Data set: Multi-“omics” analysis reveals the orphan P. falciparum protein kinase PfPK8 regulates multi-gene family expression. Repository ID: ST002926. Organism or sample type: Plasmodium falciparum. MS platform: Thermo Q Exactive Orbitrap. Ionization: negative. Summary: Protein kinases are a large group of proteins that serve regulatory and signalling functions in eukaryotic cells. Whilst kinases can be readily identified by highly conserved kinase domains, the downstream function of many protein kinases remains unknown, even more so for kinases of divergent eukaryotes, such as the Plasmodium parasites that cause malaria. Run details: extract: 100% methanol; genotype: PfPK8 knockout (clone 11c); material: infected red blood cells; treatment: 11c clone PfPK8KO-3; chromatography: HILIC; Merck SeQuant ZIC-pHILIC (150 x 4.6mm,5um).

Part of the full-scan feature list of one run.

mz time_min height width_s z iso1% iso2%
306.123 13.66 4.9e4 7 - - -
391.109 13.68 2.7e5 12 - - -
477.185 13.70 6.3e4 10 - - -
203.067 13.70 6.2e4 20 - - -
502.135 13.70 5.6e4 14 - - -
714.476 13.70 5.5e4 15 - - -
524.116 13.70 5.2e4 9 - - -
297.070 13.70 5.2e4 11 - - -
228.052 13.71 1.2e5 16 - - -
715.473 13.71 5.7e4 16 1 44 -
122.968 13.71 5.1e4 11 - - -
647.387 13.73 1.9e5 13 1 38 6
217.033 13.73 1.8e5 13 - - -
112.996 13.73 1.4e5 4 - - -
146.034 13.73 1.1e5 8 - - -
873.556 13.73 9.8e4 14 1 58 -
154.062 13.73 5.4e4 17 - - -
542.221 13.73 5.1e4 10 - - -
167.058 13.73 4.8e4 21 - - -
364.087 13.74 7.7e4 10 - - -
186.026 13.74 6.1e4 14 - - -
357.134 13.76 7.7e4 9 - - -
617.356 13.76 4.8e4 20 - - -
131.046 13.78 2.7e5 15 1 5 -
195.070 13.78 1.2e5 11 - - -
184.002 13.78 1.1e5 12 - - -
195.066 13.78 1.0e5 14 - - -
332.110 13.78 8.5e4 10 - - -
208.020 13.78 8.0e4 11 - - -
132.868 13.78 5.6e4 20 - - -
315.082 13.80 1.4e5 10 - - -
112.979 13.80 1.2e5 8 - - -
337.063 13.80 4.8e4 7 - - -
304.115 13.80 4.7e4 13 - - -
188.056 13.81 4.1e5 12 - - -
824.551 13.81 1.3e5 10 1 44 -
271.037 13.81 7.9e4 8 - - -
203.054 13.81 7.2e4 12 - - -
475.112 13.81 6.8e4 11 - - -
173.046 13.81 6.1e4 23 - - -
146.026 13.81 4.7e4 21 - - -
302.099 13.83 3.4e5 12 1 12 -
598.383 13.83 1.7e5 10 1 39 -
362.121 13.83 1.3e5 12 1 24 -
251.071 13.83 8.2e4 12 - - -
295.093 13.83 7.2e4 16 - - -
202.083 13.83 7.1e4 9 - - -
148.050 13.83 6.7e4 15 - - -
417.163 13.83 6.2e4 18 - - -
119.050 13.83 5.9e4 90 - - -
225.062 13.84 3.0e5 10 1 10 -
112.994 13.84 1.6e5 7 - - -
145.051 13.84 1.5e5 25 - - -
248.078 13.84 1.1e5 10 - - -
323.035 13.84 7.7e4 10 - - -
217.048 13.84 6.6e4 9 - - -
283.055 13.84 5.4e4 10 - - -
831.138 13.86 1.4e5 8 1 28 -
328.125 13.86 1.3e5 8 1 22 -
168.043 13.86 9.1e4 12 - - -
88.040 13.86 7.9e4 15 - - -
211.145 13.86 4.6e4 16 - - -
713.410 13.88 6.2e4 8 - - -
924.183 13.89 1.3e5 10 1 47 -
146.036 13.89 1.2e5 14 - - -
248.023 13.89 9.8e4 10 - - -
230.054 13.89 9.2e4 9 - - -
844.181 13.89 8.4e4 8 1 60 -
912.165 13.89 8.2e4 8 - - -
523.153 13.89 6.6e4 6 - - -
187.073 13.89 5.5e4 8 - - -
556.139 13.89 4.9e4 8 - - -
232.046 13.91 2.6e5 13 - - -
684.084 13.91 2.1e5 16 1 25 -
991.167 13.91 1.6e5 10 1 43 -
760.078 13.91 6.5e4 8 - - -
115.004 13.91 6.3e4 22 - - -
171.077 13.91 4.9e4 25 - - -
243.062 13.92 3.0e5 12 - - -
562.035 13.92 1.5e5 10 - - -
340.126 13.92 5.6e4 12 - - -
1005.146 13.92 5.1e4 9 - - -
217.083 13.92 4.7e4 13 - - -
358.209 13.94 1.7e5 27 - - -
568.156 13.94 1.5e5 12 - - -
265.083 13.94 1.1e5 14 - - -
112.999 13.94 5.0e4 9 - - -
1147.198 13.96 3.1e5 10 2 99 -
964.162 13.96 1.0e5 9 - - -
609.139 13.96 6.6e4 7 - - -
273.073 13.96 5.7e4 9 - - -
87.045 13.96 5.3e4 6 - - -
665.110 13.97 2.8e5 13 - - -
661.952 13.97 2.0e5 15 - - -
698.078 13.97 7.4e4 11 - - -
610.137 13.97 7.2e4 4 - - -
662.603 13.99 1.1e5 12 - - -
408.013 13.99 1.0e5 9 - - -
103.999 13.99 6.8e4 3 - - -
185.082 13.99 6.6e4 7 - - -
171.103 14.00 1.1e5 122 - - -
215.092 14.00 7.0e4 11 - - -
165.526 14.02 1.0e5 11 - - -
489.239 14.03 2.2e5 11 - - -
107.690 14.03 1.6e5 14 - - -
469.064 14.03 1.3e5 10 - - -
152.548 14.03 6.1e4 11 - - -
127.051 14.03 4.6e4 15 - - -
969.688 14.05 3.3e5 10 - - -
1122.730 14.05 2.8e5 9 2 80 -
608.138 14.05 2.6e5 15 - - -
662.009 14.05 2.4e5 10 - - -
150.525 14.05 1.3e5 13 - - -
112.979 14.05 1.3e5 13 - - -
151.021 14.05 1.2e5 13 - - -
129.541 14.05 1.1e5 4 - - -
87.056 14.05 8.3e4 9 - - -
145.062 14.07 1.3e5 4 - - -
243.614 14.07 1.1e5 6 - - -
348.105 14.07 9.5e4 10 - - -
410.027 14.07 8.3e4 11 - - -
371.985 14.07 8.0e4 11 - - -
107.687 14.07 4.8e4 10 - - -
143.046 14.08 2.1e5 13 - - -
337.044 14.08 1.8e5 13 - - -
153.532 14.08 1.6e5 11 - - -
121.041 14.08 1.5e5 20 - - -
197.057 14.08 1.2e5 13 - - -
288.066 14.10 3.8e5 12 - - -
254.078 14.10 3.4e5 15 - - -
920.244 14.10 3.1e5 12 1 35 26
228.099 14.10 2.4e5 13 - - -
210.088 14.10 2.3e5 14 - - -
423.153 14.10 2.1e5 15 - - -
112.994 14.10 1.8e5 15 - - -
307.042 14.10 1.4e5 11 - - -
160.007 14.10 1.3e5 6 - - -
369.986 14.10 8.2e4 14 - - -
1098.257 14.11 1.4e5 11 2 123 -
177.034 14.11 1.3e5 14 - - -
135.541 14.11 8.9e4 8 - - -
179.046 14.11 8.9e4 14 - - -
260.088 14.11 8.4e4 10 - - -
153.067 14.11 7.6e4 12 - - -
1251.797 14.11 7.5e4 8 2 105 -
367.990 14.14 1.6e5 13 - - -
112.974 14.14 1.1e5 7 - - -
112.997 14.14 1.0e5 5 - - -
1227.324 14.14 7.7e4 10 - - -
164.072 14.14 7.1e4 5 - - -
518.160 14.14 6.1e4 9 - - -
635.141 14.16 3.6e5 14 1 31 -
369.251 14.16 8.3e4 7 - - -
1027.228 14.16 7.2e4 4 2 92 -
336.167 14.16 7.1e4 12 - - -
459.257 14.18 4.2e5 14 1 20 -
211.076 14.18 1.8e5 16 - - -
237.124 14.18 1.1e5 37 - - -
744.555 14.18 5.0e4 7 - - -
1085.273 14.19 2.5e5 9 1 52 -
842.167 14.19 9.8e4 10 - - -
689.184 14.19 8.4e4 7 - - -
942.227 14.19 6.8e4 7 - - -
984.582 14.19 6.7e4 9 - - -
418.069 14.21 1.9e5 9 - - -
1134.214 14.21 1.1e5 9 1 66 -
651.114 14.21 9.2e4 8 - - -
637.138 14.21 7.5e4 7 - - -
112.999 14.21 6.6e4 4 - - -
1107.253 14.21 6.4e4 6 - - -
559.237 14.21 5.8e4 9 - - -
112.977 14.23 1.9e5 15 - - -
651.169 14.23 1.6e5 8 1 21 -
193.035 14.23 1.2e5 15 - - -
302.100 14.23 1.0e5 15 - - -
478.090 14.23 9.5e4 11 - - -
404.046 14.23 9.4e4 11 - - -
363.098 14.23 5.2e4 5 - - -
173.045 14.23 4.6e4 12 - - -
110.985 14.24 2.4e5 12 - - -
101.024 14.24 2.3e5 20 - - -
119.035 14.24 1.7e5 14 - - -
166.023 14.24 1.4e5 46 - - -
344.032 14.24 1.3e5 16 - - -
400.032 14.24 1.2e5 10 - - -
713.474 14.24 8.8e4 11 1 41 -
291.049 14.24 7.8e4 7 - - -
428.179 14.24 7.2e4 14 - - -
517.110 14.24 7.2e4 7 - - -
563.321 14.24 7.1e4 10 - - -
299.073 14.24 5.9e4 19 - - -
555.087 14.24 4.8e4 5 - - -
943.218 14.26 1.8e5 8 1 32 -
741.499 14.26 7.8e4 15 - - -
796.228 14.26 5.9e4 15 - - -
1250.301 14.26 4.9e4 5 - - -
657.125 14.26 4.6e4 7 - - -
161.057 14.28 2.6e5 12 - - -
143.035 14.28 1.5e5 12 - - -
146.065 14.28 1.2e5 6 - - -
242.052 14.28 1.1e5 13 - - -
800.173 14.28 1.0e5 10 - - -
329.062 14.28 8.9e4 10 - - -
417.162 14.28 7.3e4 12 - - -
242.187 14.28 7.0e4 13 - - -
391.135 14.28 5.8e4 10 - - -
679.503 14.28 5.4e4 10 - - -
487.306 14.29 2.2e5 18 1 30 42
215.033 14.29 1.7e5 15 - - -
274.105 14.29 1.3e5 15 - - -
468.129 14.29 1.2e5 13 - - -
250.093 14.29 7.6e4 11 - - -
217.030 14.29 6.2e4 7 - - -
831.137 14.29 4.9e4 11 - - -
489.142 14.31 1.3e5 14 - - -
491.083 14.31 8.5e4 11 - - -
258.038 14.31 7.8e4 6 - - -
149.045 14.31 4.5e4 13 - - -
401.015 14.32 4.1e5 11 1 15 -
174.041 14.32 1.6e5 11 - - -
640.140 14.32 1.5e5 9 - - -
298.114 14.32 1.1e5 7 - - -
273.073 14.32 1.1e5 11 - - -
389.132 14.32 7.6e4 11 - - -
121.029 14.34 2.8e5 128 - - -
386.131 14.34 6.4e4 9 - - -
875.260 14.34 6.0e4 6 - - -
152.018 14.34 5.0e4 9 - - -
863.568 14.34 4.6e4 17 - - -
475.112 14.35 2.2e5 12 1 21 -
563.180 14.35 1.3e5 12 - - -
119.054 14.35 9.1e4 8 - - -
197.022 14.35 7.9e4 11 - - -
787.194 14.35 5.8e4 7 - - -
585.370 14.35 5.7e4 6 - - -
213.186 14.35 5.0e4 13 - - -
314.136 14.37 3.3e5 11 1 17 -
241.217 14.37 1.0e5 23 - - -
244.102 14.37 6.8e4 5 - - -
146.024 14.39 3.0e5 4 - - -
131.035 14.39 1.2e5 39 - - -
497.093 14.39 8.9e4 12 - - -
597.388 14.39 8.3e4 9 - - -
242.079 14.39 7.1e4 12 - - -
328.125 14.39 6.6e4 11 - - -
258.134 14.39 6.5e4 8 - - -
357.178 14.39 6.2e4 8 - - -
611.147 14.39 5.4e4 9 - - -
350.121 14.40 2.3e5 11 - - -
112.977 14.40 2.0e5 10 - - -
572.184 14.40 1.4e5 7 - - -
184.002 14.40 1.3e5 23 - - -
311.169 14.40 8.1e4 13 - - -
343.126 14.40 8.1e4 5 - - -
372.103 14.40 7.0e4 10 - - -
329.112 14.42 3.9e5 17 - - -
476.165 14.42 2.3e5 11 - - -
256.096 14.42 1.7e5 12 - - -
205.160 14.42 1.6e5 179 - - -
244.023 14.42 1.2e5 16 - - -
372.222 14.42 1.0e5 29 - - -
484.115 14.42 8.6e4 8 - - -
325.184 14.42 6.3e4 21 - - -
571.237 14.44 1.3e5 14 1 54 -
129.019 14.44 1.2e5 14 - - -
462.122 14.44 7.0e4 9 - - -
282.109 14.44 6.0e4 9 - - -
353.037 14.45 8.2e4 9 - - -
337.064 14.47 2.5e5 16 - - -
357.134 14.47 2.2e5 15 - - -
370.234 14.47 1.6e5 29 1 18 -
257.151 14.47 1.5e5 34 - - -
504.197 14.47 1.0e5 8 - - -
498.147 14.47 8.6e4 10 - - -
158.082 14.47 7.0e4 21 - - -
570.083 14.48 2.0e5 9 1 35 -
260.089 14.48 1.3e5 11 - - -
132.868 14.48 1.3e5 13 - - -
128.025 14.48 1.2e5 10 - - -
438.110 14.48 9.7e4 9 - - -
473.149 14.48 7.0e4 6 - - -
317.066 14.48 6.9e4 8 - - -
214.035 14.48 6.4e4 8 - - -
386.238 14.50 1.4e5 31 - - -
301.966 14.50 1.2e5 12 - - -
134.865 14.50 7.4e4 9 - - -
146.093 14.50 7.4e4 6 - - -
186.026 14.50 6.8e4 11 - - -
176.936 14.50 5.6e4 6 - - -
423.030 14.51 4.4e5 13 1 17 -
217.083 14.51 2.7e5 11 - - -
416.130 14.51 2.7e5 10 1 19 -
269.075 14.51 2.1e5 11 - - -
288.084 14.51 1.6e5 10 - - -
517.176 14.51 1.0e5 7 - - -
202.036 14.51 9.8e4 8 - - -
191.020 14.51 8.7e4 6 - - -
671.131 14.51 6.8e4 7 - - -
554.180 14.51 6.4e4 12 - - -
441.041 14.51 5.2e4 6 - - -
228.051 14.51 5.2e4 7 - - -
211.145 14.51 4.5e4 32 - - -
495.194 14.53 2.0e5 7 - - -
375.116 14.53 9.0e4 6 - - -
185.093 14.53 6.6e4 12 - - -
576.159 14.53 6.3e4 7 - - -
925.601 14.53 5.9e4 8 - - -
592.066 14.53 5.4e4 6 - - -
558.064 14.54 1.4e5 11 - - -
430.160 14.54 9.9e4 18 - - -
432.100 14.54 6.1e4 10 - - -
386.130 14.54 5.3e4 5 - - -
332.058 14.54 5.0e4 13 - - -
483.319 14.54 4.7e4 21 - - -
453.102 14.56 1.2e5 6 - - -
105.936 14.56 1.0e5 38 - - -
483.185 14.56 4.9e4 20 - - -
130.062 14.58 2.5e5 11 - - -
185.112 14.58 1.3e5 611 - - -
146.068 14.58 1.2e5 6 - - -
112.979 14.58 1.2e5 8 - - -
230.086 14.58 1.0e5 17 - - -
741.500 14.58 9.1e4 5 - - -
348.090 14.58 6.9e4 8 - - -
554.149 14.58 6.7e4 6 - - -
457.169 14.58 6.3e4 9 - - -
308.099 14.58 5.6e4 12 - - -
189.052 14.58 5.4e4 6 - - -
146.030 14.59 3.8e5 8 - - -
318.059 14.59 2.8e5 8 - - -
112.994 14.59 1.9e5 14 - - -
279.084 14.59 1.6e5 7 - - -
171.041 14.59 9.3e4 19 - - -
323.098 14.59 8.9e4 5 - - -
242.052 14.59 8.3e4 11 - - -
402.114 14.59 7.6e4 7 - - -
304.060 14.59 6.9e4 14 - - -
429.058 14.59 6.8e4 16 - - -
489.303 14.59 5.6e4 12 - - -
103.004 14.59 5.3e4 12 - - -
488.309 14.59 5.2e4 8 - - -
474.184 14.59 5.2e4 8 - - -
713.473 14.59 5.1e4 9 - - -
87.008 14.59 4.6e4 12 - - -
419.107 14.61 1.7e5 7 1 24 -
340.042 14.61 1.1e5 7 - - -
317.040 14.61 1.1e5 8 - - -
269.089 14.61 7.4e4 13 - - -
300.049 14.61 6.9e4 12 - - -
810.535 14.62 3.6e5 9 1 51 -
478.091 14.62 1.1e5 10 - - -
439.087 14.62 1.1e5 6 - - -
96.960 14.62 8.2e4 16 - - -
267.072 14.62 8.1e4 9 - - -
269.249 14.62 6.0e4 34 - - -
518.273 14.62 5.8e4 8 - - -
201.113 14.62 5.2e4 23 - - -
462.150 14.62 5.1e4 7 - - -
180.059 14.62 5.0e4 12 - - -
871.570 14.62 4.8e4 5 - - -
193.065 14.64 3.5e5 11 - - -
343.118 14.64 9.5e4 8 - - -
176.044 14.64 7.3e4 9 - - -
272.054 14.64 6.3e4 5 - - -
259.057 14.64 6.1e4 10 - - -
439.145 14.64 5.2e4 7 - - -
154.012 14.65 3.6e5 9 - - -
326.026 14.65 3.2e5 7 - - -
303.023 14.65 1.7e5 7 - - -
170.991 14.65 1.1e5 10 - - -
154.048 14.65 8.5e4 18 - - -
169.986 14.65 6.8e4 8 - - -
149.009 14.65 6.5e4 18 - - -
116.929 14.65 5.7e4 5 - - -
849.511 14.65 5.5e4 8 - - -
478.061 14.65 5.4e4 6 - - -
283.104 14.65 5.3e4 7 - - -
192.988 14.65 5.0e4 7 - - -
343.020 14.67 2.7e5 7 - - -
161.046 14.67 1.9e5 22 - - -
208.078 14.67 1.4e5 9 - - -
623.343 14.67 8.7e4 8 1 22 -
309.082 14.67 8.7e4 7 - - -
326.076 14.67 7.3e4 7 - - -
526.086 14.67 7.0e4 5 - - -
341.999 14.67 5.0e4 6 - - -
497.244 14.67 4.8e4 10 - - -
265.068 14.69 3.8e5 9 - - -
428.215 14.69 2.5e5 15 - - -
113.024 14.69 2.2e5 17 - - -
119.035 14.69 1.4e5 17 - - -
351.070 14.69 1.3e5 8 - - -
470.114 14.69 8.3e4 7 - - -
165.040 14.69 7.3e4 7 - - -
372.115 14.69 6.8e4 7 - - -
509.092 14.69 6.2e4 5 - - -
487.110 14.70 4.4e5 7 1 14 13
470.166 14.70 9.9e4 6 - - -
811.264 14.70 8.8e4 6 - - -
600.229 14.70 8.7e4 7 - - -
